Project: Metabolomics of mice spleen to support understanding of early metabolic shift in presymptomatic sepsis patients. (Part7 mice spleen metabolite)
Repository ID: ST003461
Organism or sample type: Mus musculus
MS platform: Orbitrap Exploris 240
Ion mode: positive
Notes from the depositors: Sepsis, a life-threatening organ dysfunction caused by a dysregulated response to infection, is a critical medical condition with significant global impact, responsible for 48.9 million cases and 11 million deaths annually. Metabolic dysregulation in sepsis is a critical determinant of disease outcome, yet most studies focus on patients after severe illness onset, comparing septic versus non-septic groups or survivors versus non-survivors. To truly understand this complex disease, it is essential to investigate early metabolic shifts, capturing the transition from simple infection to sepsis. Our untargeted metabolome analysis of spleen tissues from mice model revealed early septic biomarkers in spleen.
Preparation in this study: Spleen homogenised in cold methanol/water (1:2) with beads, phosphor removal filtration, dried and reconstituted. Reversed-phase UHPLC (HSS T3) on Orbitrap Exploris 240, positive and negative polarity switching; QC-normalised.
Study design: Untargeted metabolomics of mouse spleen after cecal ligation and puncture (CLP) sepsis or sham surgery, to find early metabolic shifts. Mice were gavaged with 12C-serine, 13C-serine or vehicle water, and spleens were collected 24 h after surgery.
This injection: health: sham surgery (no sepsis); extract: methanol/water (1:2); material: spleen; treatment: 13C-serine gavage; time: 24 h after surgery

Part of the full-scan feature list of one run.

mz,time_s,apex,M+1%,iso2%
747.019,422,8.5e5,-,-
733.414,422,8.4e5,-,-
747.820,422,7.4e5,-,-
933.772,422,7.2e5,66,-
829.181,422,6.7e5,157,-
748.021,422,6.7e5,151,-
663.747,422,6.5e5,-,-
837.667,422,6.2e5,-,-
227.212,422,6.2e5,-,-
732.811,422,5.7e5,-,-
748.858,422,5.0e5,-,-
663.947,422,4.6e5,-,-
819.624,422,4.2e5,-,-
763.321,422,4.0e5,127,-
733.612,422,3.9e5,-,-
704.340,422,3.8e5,-,-
934.523,422,3.5e5,-,-
916.263,422,3.4e5,-,-
933.524,422,3.2e5,-,-
819.978,422,3.0e5,-,-
346.234,422,3.0e5,-,-
819.423,422,2.3e5,-,-
368.216,422,2.1e5,-,-
720.308,422,2.0e5,-,-
116.107,422,1.8e5,-,-
97.065,422,1.4e5,-,-
659.952,422,1.3e6,-,-
829.432,422,1.1e6,69,-
778.431,422,1.0e6,159,-
445.288,422,1.0e6,47,-
479.229,422,8.5e5,25,-
549.627,422,8.3e5,-,-
81.930,422,5.0e5,-,-
774.817,422,4.2e5,-,-
670.134,422,3.9e5,-,-
549.460,422,3.8e5,-,-
767.753,422,3.8e5,-,-
212.176,422,3.4e5,-,-
768.422,422,2.9e5,-,-
378.239,422,1.9e5,-,-
376.225,422,1.7e5,-,-
777.411,423,1.4e6,-,-
777.160,423,9.3e5,129,-
967.517,423,5.4e5,-,-
622.131,423,5.1e5,-,-
967.265,423,5.1e5,92,-
622.331,423,4.9e5,-,-
111.117,423,3.6e5,-,-
730.692,423,3.1e5,-,-
622.532,423,3.0e5,-,-
69.070,423,2.8e5,-,-
158.118,423,2.7e5,-,-
467.301,424,1.0e6,51,-
203.121,424,6.9e5,-,-
730.784,424,5.6e5,-,-
364.234,424,5.4e5,-,-
803.663,424,5.1e5,-,-
803.861,424,4.5e5,-,-
730.876,424,4.3e5,-,-
803.962,424,3.8e5,-,-
803.761,424,3.6e5,-,-
730.967,424,3.5e5,-,-
213.110,424,3.3e5,-,-
803.561,424,3.2e5,-,-
141.091,424,2.9e5,-,-
815.769,424,2.4e5,-,-
794.154,424,2.4e5,-,-
99.044,424,1.6e5,-,-
311.142,424,1.7e6,-,-
630.929,424,1.4e6,-,-
631.129,424,1.1e6,-,-
630.728,424,8.1e5,-,-
631.329,424,8.0e5,-,-
631.530,424,5.0e5,-,-
882.480,424,5.0e5,58,-
453.344,424,4.0e5,-,-
902.062,424,3.6e5,-,-
730.603,424,3.2e5,-,-
815.968,424,2.9e5,-,-
892.960,424,2.5e5,-,-
325.222,424,2.2e5,-,-
769.888,424,2.1e5,-,-
123.080,424,1.9e5,-,-
919.267,425,1.6e6,-,-
766.391,425,1.4e6,-,-
918.866,425,1.2e6,34,-
919.467,425,1.1e6,-,-
751.552,425,6.5e5,-,-
918.666,425,6.2e5,-,-
765.723,425,6.2e5,-,-
769.425,425,6.2e5,-,-
901.860,425,6.1e5,-,-
919.669,425,5.9e5,-,-
901.661,425,5.8e5,-,-
706.392,425,5.4e5,-,-
751.384,425,5.1e5,138,-
766.726,425,4.9e5,-,-
769.607,425,4.8e5,-,-
901.459,425,4.7e5,-,-
846.366,425,4.4e5,-,-
706.307,425,3.7e5,-,-
751.886,425,3.7e5,-,-
595.648,425,3.7e5,-,-
770.881,425,3.2e5,-,-
770.061,425,3.1e5,-,-
777.561,425,3.0e5,63,-
774.411,425,2.6e5,-,-
847.967,425,2.3e5,-,-
902.262,425,2.3e5,-,-
933.877,425,2.2e5,-,-
932.873,425,2.1e5,-,-
729.429,425,2.1e5,-,-
706.973,425,1.8e5,-,-
846.066,426,1.1e6,-,-
845.867,426,1.1e6,-,-
769.243,426,1.1e6,-,-
769.153,426,1.0e6,-,-
777.897,426,9.7e5,31,-
489.315,426,9.3e5,46,-
769.335,426,8.7e5,75,25
770.517,426,8.6e5,-,-
845.966,426,8.5e5,-,-
770.427,426,8.4e5,19,-
846.167,426,8.3e5,-,-
770.608,426,8.1e5,-,-
777.730,426,7.4e5,116,-
847.469,426,6.4e5,-,-
778.230,426,6.0e5,-,-
768.969,426,6.0e5,-,-
933.275,426,5.9e5,-,-
845.766,426,5.5e5,96,-
770.790,426,5.4e5,-,-
847.267,426,5.2e5,79,-
770.700,426,5.0e5,-,-
706.475,426,4.9e5,-,-
933.474,426,4.9e5,-,-
847.368,426,4.7e5,37,-
933.073,426,4.7e5,-,-
769.515,426,4.5e5,-,-
933.675,426,4.3e5,-,-
705.139,426,4.1e5,68,-
847.669,426,4.0e5,59,-
772.515,426,3.9e5,-,-
939.962,426,3.8e5,-,-
939.849,426,3.8e5,-,-
939.738,426,3.6e5,-,-
705.223,426,3.5e5,-,-
771.062,426,3.5e5,-,-
704.973,426,3.4e5,110,-
769.791,426,3.0e5,-,-
940.296,426,3.0e5,-,-
846.466,426,3.0e5,-,-
771.152,426,2.9e5,-,-
706.559,426,2.8e5,-,-
775.322,426,2.6e5,-,-
684.144,426,2.6e5,-,-
768.880,426,2.6e5,-,-
605.362,426,2.4e5,-,-
774.419,426,2.3e5,-,-
771.242,426,2.3e5,-,-
772.334,426,2.1e5,-,-
847.868,426,2.0e5,88,-
358.270,426,2.0e5,-,-
751.217,426,1.8e5,-,-
666.911,426,1.8e5,-,-
143.107,426,1.5e5,-,-
511.328,426,8.7e5,46,-
88.022,426,7.8e5,-,-
847.567,426,3.9e5,-,-
245.138,426,3.6e5,-,-
167.107,426,3.5e5,-,-
806.166,426,3.4e5,-,-
779.409,426,3.3e5,-,-
600.280,426,3.1e5,-,-
578.298,426,3.0e5,-,-
763.392,426,2.8e5,-,-
763.558,426,2.7e5,-,-
746.524,426,2.6e5,-,-
185.117,426,2.5e5,-,-
848.067,426,1.9e5,-,-
805.920,426,1.7e5,-,-
721.423,427,6.3e5,106,-
228.232,427,5.9e5,-,-
705.058,427,2.8e5,-,-
776.816,427,2.6e5,-,-
827.438,427,2.1e5,81,-
941.522,427,1.4e5,-,-
386.275,427,1.3e5,-,-
682.356,428,1.6e6,-,-
682.757,428,1.1e6,-,-
682.156,428,1.1e6,18,-
344.254,428,1.0e6,-,-
533.341,428,9.8e5,-,-
281.184,428,9.3e5,14,-
777.215,428,3.2e5,79,-
306.155,428,3.0e5,-,-
971.021,428,2.9e5,-,-
569.132,428,2.3e5,-,-
132.102,428,1.5e5,-,-
627.688,428,1.6e6,112,-
